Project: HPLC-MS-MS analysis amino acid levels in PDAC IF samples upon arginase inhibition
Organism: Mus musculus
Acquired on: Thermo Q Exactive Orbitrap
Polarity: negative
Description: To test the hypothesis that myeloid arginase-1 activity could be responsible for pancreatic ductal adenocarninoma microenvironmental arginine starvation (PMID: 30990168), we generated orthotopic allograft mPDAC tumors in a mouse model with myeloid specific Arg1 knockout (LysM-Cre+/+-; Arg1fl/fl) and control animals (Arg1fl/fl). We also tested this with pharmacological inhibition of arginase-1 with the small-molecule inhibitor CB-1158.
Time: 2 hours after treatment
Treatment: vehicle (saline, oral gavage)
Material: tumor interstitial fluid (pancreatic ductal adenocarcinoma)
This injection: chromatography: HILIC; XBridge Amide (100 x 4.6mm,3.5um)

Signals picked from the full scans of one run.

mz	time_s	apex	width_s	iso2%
271.103	478	1.3e5	10	-
125.900	478	1.3e5	14	-
166.023	478	1.2e5	23	-
174.041	478	1.0e5	10	-
300.039	478	8.2e4	7	-
287.098	478	5.0e4	7	-
223.983	478	4.7e4	7	-
418.001	478	4.1e4	13	-
299.099	478	3.5e4	16	-
158.939	479	1.0e5	34	-
167.878	479	8.2e4	39	-
161.009	479	6.2e4	49	-
116.935	479	5.2e4	17	-
368.982	479	4.9e4	13	-
208.986	481	6.9e5	10	30
173.082	481	4.3e5	9	-
128.072	481	1.6e5	17	-
254.015	481	1.5e5	9	-
317.109	481	1.4e5	9	-
209.067	481	1.4e5	14	-
233.030	481	1.3e5	16	-
285.083	481	1.3e5	13	-
244.067	481	1.2e5	7	-
327.057	481	1.1e5	7	-
212.033	481	9.5e4	9	-
241.093	481	9.4e4	12	-
119.073	481	9.0e4	13	-
259.130	481	8.8e4	7	-
202.073	481	7.7e4	9	-
229.997	481	7.6e4	7	-
100.004	481	6.6e4	14	-
141.062	481	4.4e4	49	-
218.047	481	4.4e4	6	-
124.999	481	4.2e4	25	-
210.044	481	3.9e4	6	-
203.056	481	3.1e4	6	-
127.001	482	7.1e5	19	-
99.009	482	4.2e5	14	-
89.022	482	4.0e5	37	-
119.067	482	2.4e5	10	-
196.059	482	1.0e5	9	-
92.026	482	8.9e4	7	-
112.988	482	8.5e4	16	-
115.053	482	6.2e4	9	-
364.092	482	5.7e4	7	-
234.976	482	4.7e4	29	-
90.031	482	4.7e4	19	-
140.971	482	3.7e4	40	-
125.044	482	3.3e4	39	-
156.030	482	2.8e4	12	-
315.093	483	7.4e5	10	-
294.119	483	2.7e5	9	-
92.928	483	1.8e5	26	-
223.020	483	1.7e5	28	-
369.121	483	1.4e5	9	-
94.925	483	1.3e5	25	-
179.046	483	1.3e5	13	-
300.133	483	1.1e5	9	-
141.011	483	1.0e5	43	-
156.998	483	1.0e5	16	-
213.570	483	7.1e4	15	-
201.077	483	6.9e4	13	-
320.998	483	5.4e4	7	-
203.093	483	5.4e4	16	-
211.002	483	5.3e4	12	-
345.105	483	4.6e4	12	-
119.947	483	4.3e4	9	-
368.125	483	4.1e4	9	-
198.976	483	3.8e4	19	-
159.030	485	3.4e5	9	-
157.123	485	4.4e4	10	-
89.083	485	4.4e4	15	-
127.999	485	4.0e4	28	-
89.002	486	1.9e5	16	-
83.014	486	1.5e5	16	-
175.061	486	1.4e5	25	-
169.008	486	1.2e5	10	-
98.007	486	1.1e5	12	-
213.573	486	7.2e4	9	-
290.088	486	5.7e4	9	-
353.096	486	5.6e4	10	-
264.998	486	5.5e4	9	-
261.059	486	5.4e4	15	-
326.059	486	5.0e4	9	-
296.135	486	5.0e4	13	-
283.104	486	4.6e4	6	-
121.014	486	4.5e4	19	-
337.055	488	4.4e5	15	-
347.085	488	4.0e5	9	-
366.110	488	3.7e5	10	-
275.054	488	3.4e5	17	-
209.031	488	3.2e5	15	-
321.081	488	2.6e5	13	-
359.120	488	2.3e5	10	-
159.066	488	2.1e5	17	-
408.145	488	1.9e5	7	-
371.084	488	1.9e5	15	-
217.019	488	1.5e5	13	-
224.023	488	1.3e5	9	-
205.053	488	1.2e5	10	-
277.051	488	9.6e4	16	-
277.033	488	8.5e4	13	-
214.377	488	8.3e4	6	-
216.509	488	7.9e4	13	-
222.111	488	7.2e4	7	-
126.056	488	6.1e4	19	-
157.087	488	5.9e4	59	-
255.072	488	5.9e4	7	-
323.080	488	5.8e4	15	-
310.085	488	5.3e4	7	-
267.072	488	4.8e4	7	-
180.042	488	4.8e4	20	-
297.244	488	4.7e4	78	-
180.177	488	4.5e4	10	-
177.946	488	4.2e4	10	-
166.963	488	4.0e4	9	-
217.115	488	3.2e4	12	-
88.966	488	2.9e4	7	-
215.044	489	4.7e5	13	-
215.024	489	4.4e5	15	-
125.024	489	3.8e5	13	-
102.056	489	3.5e5	16	-
335.050	489	3.3e5	9	-
168.019	489	3.0e5	9	-
179.064	489	2.9e5	12	-
179.050	489	2.8e5	10	-
222.062	489	2.7e5	10	-
204.034	489	2.2e5	9	-
95.014	489	2.2e5	12	-
116.929	489	1.9e5	30	-
217.021	489	1.4e5	13	-
283.030	489	1.4e5	10	-
264.058	489	1.4e5	10	-
215.117	489	1.3e5	15	-
139.026	489	1.2e5	9	-
179.120	489	1.1e5	13	-
107.035	489	1.0e5	12	-
300.076	489	8.6e4	12	-
173.046	489	8.4e4	19	-
189.077	489	8.2e4	26	-
136.991	489	8.1e4	78	-
215.363	489	8.0e4	15	-
214.701	489	7.8e4	10	-
239.090	489	7.7e4	7	-
161.038	489	6.9e4	10	-
215.068	489	6.8e4	9	-
178.804	489	6.5e4	10	-
179.307	489	5.8e4	10	-
224.980	489	5.4e4	12	-
266.055	489	5.3e4	6	-
313.010	489	5.3e4	13	-
282.252	489	5.2e4	43	-
435.032	489	4.8e4	13	-
179.082	489	4.5e4	7	-
205.072	489	4.4e4	13	-
179.029	489	4.3e4	10	-
359.048	489	4.2e4	7	-
216.943	489	4.0e4	13	-
65.015	489	3.9e4	12	-
203.083	489	3.4e4	13	-
294.029	489	3.1e4	12	-
134.895	491	4.4e5	7	-
172.958	491	4.3e5	15	-
132.946	491	3.7e5	23	-
208.935	491	3.2e5	16	-
197.940	491	2.6e5	6	-
108.902	491	1.5e5	15	-
134.944	491	1.5e5	20	-
232.979	491	1.2e5	10	-
110.899	491	1.2e5	9	-
292.036	491	8.7e4	12	-
187.061	491	7.8e4	25	-
196.995	491	6.7e4	26	-
119.039	491	6.4e4	12	-
97.029	491	5.7e4	13	-
146.983	491	4.5e4	10	-
156.912	492	1.4e5	49	-
99.045	492	1.1e5	13	-
341.109	492	7.2e4	7	-
189.040	492	6.3e4	22	-
183.016	492	5.9e4	7	-
217.012	492	5.9e4	16	-
192.088	492	5.3e4	16	-
130.999	492	4.1e4	17	-
253.057	492	4.0e4	10	-
186.114	492	3.6e4	20	-
159.992	492	2.7e4	15	-
136.040	492	2.5e4	14	-
221.067	494	2.9e5	17	-
238.093	494	2.4e5	13	-
238.994	494	1.7e5	22	-
309.083	494	1.7e5	9	-
120.012	494	1.7e5	15	-
89.047	494	1.7e5	25	-
207.051	494	1.4e5	28	-
89.015	494	1.1e5	13	-
254.968	494	9.8e4	12	-
187.109	494	9.3e4	10	-
253.217	494	6.8e4	30	-
138.988	494	6.7e4	30	-
419.058	494	6.4e4	16	-
152.986	494	6.3e4	9	-
103.029	494	4.0e4	15	-
215.072	494	4.0e4	10	-
304.083	494	3.7e4	15	-
116.076	494	3.6e4	9	-
247.040	494	2.9e4	9	-
295.067	495	1.4e5	9	-
218.067	495	1.0e5	9	-
141.012	495	9.1e4	7	-
89.035	495	7.0e4	26	-
156.005	495	6.0e4	66	-
299.006	495	4.9e4	23	-
141.009	495	4.5e4	9	-
142.041	495	4.5e4	23	-
336.971	495	4.3e4	20	-
140.035	495	4.0e4	29	-
314.980	495	3.9e4	7	-
321.047	495	3.6e4	6	-
156.998	497	1.2e5	14	-
141.023	497	1.1e5	46	-
114.936	497	8.9e4	37	-
203.056	497	5.6e4	15	-
166.984	497	4.8e4	50	-
83.051	497	3.8e4	15	-
159.078	497	3.4e4	12	-
138.056	497	3.2e4	13	-
178.076	497	3.0e4	6	-
61.019	497	2.8e4	27	-
127.001	498	6.2e5	16	-
135.971	498	1.5e5	16	-
125.900	498	9.4e4	19	-
288.076	498	9.1e4	12	-
156.043	498	8.4e4	12	-
375.115	498	7.0e4	7	-
197.007	498	5.4e4	7	-
200.056	498	5.3e4	9	-
212.981	498	4.5e4	6	-
61.020	498	4.1e4	26	-
166.072	498	4.1e4	19	-
127.898	498	3.7e4	26	-
101.061	498	2.6e4	6	-
108.012	499	7.3e5	6	-
132.868	499	1.8e5	13	-
158.912	499	1.8e5	37	-
126.905	499	1.5e5	13	-
98.967	499	1.4e5	13	-
134.865	499	1.0e5	14	-
117.611	499	7.9e4	4	-
137.036	499	7.9e4	17	-
141.025	499	4.1e4	7	-
141.801	499	3.6e4	6	-
116.935	499	3.5e4	29	-
196.327	499	3.5e4	6	-
140.240	499	3.4e4	10	-
109.004	499	3.2e4	17	-
141.036	499	2.2e4	9	-
92.048	501	5.0e5	4	-
188.057	501	2.8e5	9	-
195.059	501	8.6e4	10	-
223.997	501	6.0e4	25	-
136.863	501	5.1e4	9	-
135.895	501	3.9e4	13	-
245.114	501	3.7e4	7	-
222.098	501	3.1e4	13	-
194.977	501	2.9e4	27	-
117.014	502	5.9e5	7	-
297.083	502	2.3e5	9	-
308.099	502	2.1e5	10	-
257.043	502	1.9e5	16	-
160.912	502	1.8e5	37	-
116.431	502	1.6e5	13	-
132.067	502	1.4e5	35	-
156.001	502	1.3e5	49	-
63.962	502	1.1e5	11	-
94.981	502	9.8e4	47	-
143.072	502	8.6e4	72	-
89.418	502	6.3e4	25	-
190.016	502	6.0e4	7	-
236.978	502	5.9e4	6	-
207.015	502	5.4e4	11	-
201.997	502	5.1e4	9	-
290.985	502	3.9e4	9	-
86.000	502	3.5e4	26	-
209.989	502	3.5e4	9	-
159.086	502	2.8e4	7	-
241.217	502	2.8e4	14	-
236.005	502	2.6e4	6	-
309.047	504	3.3e5	13	-
117.152	504	2.3e5	9	-
173.093	504	2.1e5	13	-
116.886	504	1.9e5	13	-
116.756	504	1.3e5	13	-
199.022	504	1.2e5	10	-
88.037	504	1.2e5	4	-
117.028	504	1.0e5	11	-
291.036	504	9.2e4	13	-
117.003	504	9.2e4	9	-
174.978	504	6.9e4	9	-
89.037	504	6.0e4	12	-
88.851	504	3.3e4	20	-
357.104	504	2.9e4	6	-
66.011	504	1.9e4	9	-
257.028	505	8.8e4	7	-
110.008	505	5.9e4	11	-
60.020	505	5.1e4	7	-
125.001	505	4.4e4	11	-
64.970	505	3.6e4	10	-
216.945	507	3.7e4	7	-
121.033	507	3.1e4	7	-
198.072	507	3.0e4	13	-
120.070	508	5.7e5	52	-
146.082	508	4.9e5	13	-
117.611	508	1.6e5	11	-
88.044	508	1.2e5	10	-
116.433	508	1.1e5	8	-
89.037	508	1.1e5	12	-
117.283	508	9.3e4	13	-
91.044	508	7.3e4	13	-
365.136	508	7.0e4	14	-
88.032	508	6.6e4	8	-
61.020	508	5.7e4	16	-
88.995	508	3.9e4	25	-
88.427	508	3.4e4	19	-
286.045	508	3.0e4	7	-
229.043	508	2.5e4	7	-
170.044	509	3.4e5	14	-
116.986	509	2.2e5	10	-
291.167	509	1.5e5	8	-
184.028	509	5.7e4	13	-
206.103	509	3.9e4	14	-
246.030	509	3.8e4	11	-
261.132	511	2.6e5	9	-
186.018	511	2.1e5	14	-
299.088	511	1.6e5	10	-
283.114	511	1.5e5	10	-
131.059	511	1.3e5	12	-
196.075	511	1.0e5	13	-
87.657	511	6.5e4	14	-
88.427	511	6.5e4	6	-
125.001	511	6.3e4	9	-
241.092	511	6.3e4	8	-
138.020	511	4.4e4	52	-
148.062	511	4.3e4	53	-
253.057	511	4.1e4	9	-
212.065	512	4.8e5	13	-
228.039	512	3.7e5	12	-
166.039	512	2.4e5	10	-
188.021	512	1.7e5	16	-
203.995	512	1.1e5	13	-
118.056	512	1.0e5	13	-
117.056	512	9.0e4	43	-
123.056	512	8.6e4	12	-
168.036	512	8.0e4	9	-
169.878	512	6.0e4	45	-
297.109	512	5.7e4	9	-
297.027	512	4.9e4	7	-
226.050	512	4.4e4	13	-
205.992	512	3.9e4	10	-
392.202	512	3.7e4	7	-
288.051	512	3.6e4	12	-
132.954	512	2.9e4	13	-
298.115	514	3.4e5	9	-
303.125	514	1.8e5	10	-
118.047	514	1.6e5	6	-
173.004	514	1.4e5	10	-
271.102	514	8.7e4	9	-
287.076	514	8.6e4	9	-
130.058	514	8.1e4	13	-
233.030	514	6.8e4	12	-
176.010	514	6.2e4	9	-
118.015	514	5.9e4	10	-
123.068	514	5.3e4	9	-
205.072	514	5.0e4	10	-
276.113	514	5.0e4	9	-
243.062	514	5.0e4	13	-
292.087	514	4.8e4	7	-
191.984	514	3.4e4	10	-
230.037	514	2.3e4	9	-
221.038	515	8.4e4	12	-
292.016	515	7.9e4	7	-
253.050	515	6.6e4	13	-
86.025	515	3.2e4	29	-
122.058	517	6.6e5	10	-
387.165	517	4.7e5	7	-
200.054	517	2.0e5	10	-
75.013	517	1.8e5	10	-
264.102	517	1.8e5	7	-
310.078	517	1.5e5	9	-
205.065	517	1.1e5	12	-
315.089	517	9.1e4	10	-
297.078	517	8.5e4	9	-
214.039	517	8.1e4	10	-
171.078	517	6.4e4	17	-
345.144	517	5.3e4	12	-
99.045	517	2.3e4	10	-
96.970	518	4.2e5	19	-
375.154	518	3.6e5	8	-
72.009	518	3.5e5	10	-
380.165	518	1.9e5	8	-
